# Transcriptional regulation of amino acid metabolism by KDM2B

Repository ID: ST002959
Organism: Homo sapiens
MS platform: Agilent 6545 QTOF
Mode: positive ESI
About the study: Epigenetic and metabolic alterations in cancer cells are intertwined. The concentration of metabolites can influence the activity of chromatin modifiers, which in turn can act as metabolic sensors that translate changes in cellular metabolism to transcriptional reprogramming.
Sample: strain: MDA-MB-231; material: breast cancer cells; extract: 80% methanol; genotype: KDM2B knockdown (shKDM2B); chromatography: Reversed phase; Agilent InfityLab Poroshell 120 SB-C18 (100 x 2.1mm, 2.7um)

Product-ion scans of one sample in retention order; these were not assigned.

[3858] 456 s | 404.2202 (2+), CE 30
70.066 639
84.045 537
86.097 553
101.072 381
110.072 314
132.102 439
209.140 338
237.134 793
318.194 572
336.205 999

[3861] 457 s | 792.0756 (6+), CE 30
714.362 464
722.876 999
723.370 950
773.904 439
789.367 545
828.435 432
916.372 489
950.816 401
1444.735 410
1445.711 393

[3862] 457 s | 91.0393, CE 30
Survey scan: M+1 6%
58.034 46
59.031 280
65.039 56
72.082 999
73.046 155
77.041 153

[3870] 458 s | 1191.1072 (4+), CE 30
1106.914 427
1107.561 336
1170.624 314
1171.599 323
1444.727 999
1445.723 655
1446.763 320
1464.761 395
1654.879 358
1655.885 344

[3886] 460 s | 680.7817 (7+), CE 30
585.249 806
635.330 317
656.364 488
685.361 412
716.298 391
729.874 999
730.380 975
730.884 333
785.407 373
916.356 312

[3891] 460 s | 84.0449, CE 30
55.055 28
56.050 214
71.952 7
84.045 999

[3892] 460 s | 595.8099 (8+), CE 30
442.235 387
546.291 335
585.252 999
586.264 349
656.365 442
716.305 372
729.877 385
785.410 450
787.334 355
907.807 410

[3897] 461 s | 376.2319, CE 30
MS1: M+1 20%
55.958 298
69.054 328
97.029 350
169.087 761
177.995 383
235.098 431
243.087 999
244.090 413

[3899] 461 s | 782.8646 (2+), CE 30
136.077 603
262.071 375
279.099 422
585.307 999
698.387 516
813.421 835
985.454 700
1170.541 918
1171.534 577
1241.611 517

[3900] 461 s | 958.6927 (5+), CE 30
355.163 470
357.174 523
585.249 722
729.877 422
826.180 345
952.509 345
1369.709 390
1370.719 373
1458.737 999
1459.745 686

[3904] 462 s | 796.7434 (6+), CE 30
656.365 361
685.852 401
729.874 999
730.383 786
730.884 384
773.880 375
803.396 362
826.427 381
913.149 347
913.453 450

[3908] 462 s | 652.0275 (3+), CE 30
199.181 133
230.075 88
570.854 216
571.821 114
684.899 999
685.410 760
685.902 322
783.473 93
797.468 118
797.960 104

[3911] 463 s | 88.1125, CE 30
56.050 45
60.082 22
68.050 23
69.071 45
70.066 999
72.045 38
72.999 101

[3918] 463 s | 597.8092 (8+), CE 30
417.247 655
593.314 781
649.843 999
656.365 915
703.373 598
730.382 819
1126.582 525
1969.540 557
4248.915 637
4272.390 646

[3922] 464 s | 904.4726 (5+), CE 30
679.862 526
689.358 386
1032.528 575
1033.533 384
1041.556 709
1041.811 819
1042.067 673
1042.290 462
1358.719 999
1359.717 678

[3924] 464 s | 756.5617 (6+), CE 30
679.863 999
680.366 794
689.358 740
880.993 360
902.355 811
903.506 565
1032.525 733
1033.526 353
1358.723 762
1359.714 443

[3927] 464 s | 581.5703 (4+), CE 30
171.113 378
366.217 371
553.297 344
610.311 339
667.869 349
731.413 849
759.415 999
774.441 373
806.472 373
2207.208 334

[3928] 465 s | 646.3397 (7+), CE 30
569.258 951
679.861 999
680.366 839
689.356 892
802.443 516
886.364 764
903.486 807
1032.526 874
1033.533 458
1358.716 548

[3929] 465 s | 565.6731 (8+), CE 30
560.322 428
569.259 999
679.861 837
680.366 648
689.357 808
802.442 411
903.486 677
1032.526 689
1033.533 326
1358.715 363

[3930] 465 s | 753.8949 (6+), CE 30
679.861 851
680.366 677
689.357 644
880.994 422
886.369 999
887.366 464
903.488 647
1032.526 739
1358.717 739
1359.715 520

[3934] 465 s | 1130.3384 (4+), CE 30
1358.712 999
1359.709 655
1360.754 260
1382.728 192
1388.059 315
1388.403 761
1388.746 955
1389.090 710
1389.385 455
1389.728 242

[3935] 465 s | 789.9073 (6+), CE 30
776.384 320
787.897 999
788.401 811
886.370 725
887.366 331
905.445 464
917.508 279
934.992 299
935.264 276
1119.579 326

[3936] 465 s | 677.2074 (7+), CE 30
519.286 289
569.258 519
776.384 334
787.898 999
788.401 778
788.904 425
886.370 561
905.422 523
1119.549 337
1248.614 296

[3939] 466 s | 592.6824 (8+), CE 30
519.286 379
569.259 999
688.859 295
776.385 381
787.897 935
788.401 898
788.903 481
905.422 559
1119.582 366
1248.608 331

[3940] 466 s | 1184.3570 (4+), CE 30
1454.773 217
1460.103 233
1460.421 701
1460.738 999
1461.109 836
1461.427 537
1461.745 318
1574.821 766
1575.826 626
1576.834 268

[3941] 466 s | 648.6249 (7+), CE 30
560.311 398
569.258 609
679.862 999
680.367 772
689.357 708
802.445 443
902.350 477
903.493 673
1032.526 665
1358.719 394

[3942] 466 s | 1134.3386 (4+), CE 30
1118.591 189
1118.839 201
1134.332 206
1358.716 999
1359.714 646
1360.717 285
1372.742 400
1393.722 339
1394.068 324
1394.413 321

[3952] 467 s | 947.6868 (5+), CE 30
787.898 443
905.443 435
1095.326 404
1095.567 795
1095.808 999
1096.083 901
1096.324 603
1096.565 383
1574.826 465
1575.831 348

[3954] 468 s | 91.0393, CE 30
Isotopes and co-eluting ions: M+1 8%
59.031 376
65.039 72
70.066 89
72.082 999
73.046 168
77.041 167
81.006 45

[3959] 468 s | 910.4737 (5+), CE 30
341.182 628
569.260 385
679.864 428
903.489 472
904.470 566
904.676 364
1032.531 372
1033.535 397
1358.714 999
1359.726 619

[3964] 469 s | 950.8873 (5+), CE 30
787.900 665
788.401 670
905.451 674
938.501 628
947.703 539
1099.570 674
1099.812 999
1100.089 909
1100.331 486
1574.829 582

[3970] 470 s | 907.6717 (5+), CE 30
679.864 521
689.359 410
902.354 379
903.497 533
1032.528 636
1045.553 501
1045.810 625
1046.067 565
1358.721 999
1359.715 566

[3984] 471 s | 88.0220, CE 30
56.050 49
60.082 26
68.050 27
69.071 106
70.066 999
72.999 117

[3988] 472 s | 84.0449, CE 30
55.055 36
56.050 180
71.952 5
84.045 999

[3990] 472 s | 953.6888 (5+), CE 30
341.183 655
794.911 637
795.421 567
941.289 620
947.708 999
950.504 689
1095.570 738
1103.314 811
1103.558 741
1574.826 670

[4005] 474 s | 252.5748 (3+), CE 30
57.071 121
58.066 999
69.734 117
71.086 81
98.985 258
140.144 461
197.117 129
308.793 104
365.317 172
477.443 149

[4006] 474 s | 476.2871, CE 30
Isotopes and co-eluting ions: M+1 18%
69.915 55
89.061 79
103.057 40
114.060 134
115.057 999
117.092 42
133.067 95
158.085 68
159.083 588
203.109 187

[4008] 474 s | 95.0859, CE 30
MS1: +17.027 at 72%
54.045 100
67.055 800
95.086 999

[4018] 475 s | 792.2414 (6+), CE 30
787.901 587
788.404 433
794.911 999
795.421 503
795.932 406
886.352 656
921.502 362
939.020 577
1032.562 399
3989.547 357

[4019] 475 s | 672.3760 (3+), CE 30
223.155 503
251.151 307
375.682 253
740.443 741
741.440 267
811.484 999
812.479 346
821.403 364
940.578 262
1081.671 369

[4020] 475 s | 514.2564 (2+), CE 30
72.082 177
74.061 225
86.097 999
120.066 750
217.082 830
235.094 311
468.180 235
563.255 431
581.261 220
680.335 267

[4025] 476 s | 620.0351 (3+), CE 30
171.114 361
199.109 410
656.921 391
742.950 425
743.452 369
750.948 999
751.456 876
755.951 581
756.442 539
764.958 377

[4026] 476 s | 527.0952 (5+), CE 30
621.349 356
621.693 364
622.857 281
629.335 261
657.315 999
658.331 351
695.896 247
696.401 314
795.455 497
795.975 258

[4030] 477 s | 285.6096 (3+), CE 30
140.144 999
141.147 76
165.091 198
251.128 138
269.138 124
302.280 105
464.418 280
465.424 71
576.548 82
603.564 118

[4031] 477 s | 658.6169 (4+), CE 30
626.839 440
654.356 471
658.616 994
695.891 596
696.401 371
759.928 477
795.461 999
795.952 641
796.468 376
931.528 437

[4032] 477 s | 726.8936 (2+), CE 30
185.164 616
213.087 555
302.136 984
812.424 641
813.424 290
911.503 448
1123.668 999
1124.648 473
1151.631 270
1240.619 455

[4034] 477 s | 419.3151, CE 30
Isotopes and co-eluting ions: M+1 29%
57.071 401
71.086 999
72.090 23
85.102 474
86.097 23
127.148 21
149.023 760
150.027 31
167.033 34
222.056 11

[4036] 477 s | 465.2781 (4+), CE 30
132.102 999
621.383 879
621.882 689
656.920 572
657.411 496
706.425 436
742.948 444
750.948 686
751.455 547
755.950 582

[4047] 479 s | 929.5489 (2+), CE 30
330.200 104
750.952 73
842.469 68
873.014 157
873.503 127
907.546 135
908.037 133
921.047 92
921.535 70
929.541 999

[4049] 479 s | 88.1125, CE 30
56.050 33
68.050 21
69.071 44
70.066 999
71.070 25
72.045 35
72.999 103

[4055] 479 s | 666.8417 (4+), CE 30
189.087 267
217.082 264
227.067 999
245.077 257
258.110 277
288.118 330
316.116 997
387.151 414
982.532 277
1090.563 350

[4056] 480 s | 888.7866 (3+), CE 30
227.067 333
245.077 140
288.118 172
316.116 999
317.119 119
387.153 420
1017.028 102
1090.570 144
1091.076 101
1140.113 81

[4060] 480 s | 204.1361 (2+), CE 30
84.081 369
86.097 175
103.055 57
120.081 999
121.085 83
128.951 40
129.102 294
147.113 105
243.170 113
260.196 195

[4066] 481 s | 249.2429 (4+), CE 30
140.144 999
141.147 108
161.097 99
204.137 79
302.280 110
358.344 145
358.845 96
464.421 284
576.547 141
603.561 71

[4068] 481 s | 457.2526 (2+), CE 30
70.066 579
72.082 177
86.097 999
148.060 190
171.113 197
185.164 532
213.159 339
242.152 157
346.162 120
356.191 121

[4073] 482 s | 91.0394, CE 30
59.031 413
70.066 110
72.082 999
73.046 185
77.041 132

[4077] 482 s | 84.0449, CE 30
55.055 45
56.050 193
56.966 6
71.953 7
84.045 999

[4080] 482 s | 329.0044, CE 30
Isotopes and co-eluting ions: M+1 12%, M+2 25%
72.082 15
75.027 17
88.076 15
89.060 22
93.027 13
98.984 999
116.996 13
171.064 12
174.993 98
176.990 29

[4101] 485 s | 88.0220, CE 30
56.050 46
60.081 22
69.071 100
70.066 999
72.999 98

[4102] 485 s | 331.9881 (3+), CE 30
140.144 999
141.147 85
169.087 85
371.851 113
427.916 121
428.412 69
603.549 167
604.564 66
715.674 177
716.690 79
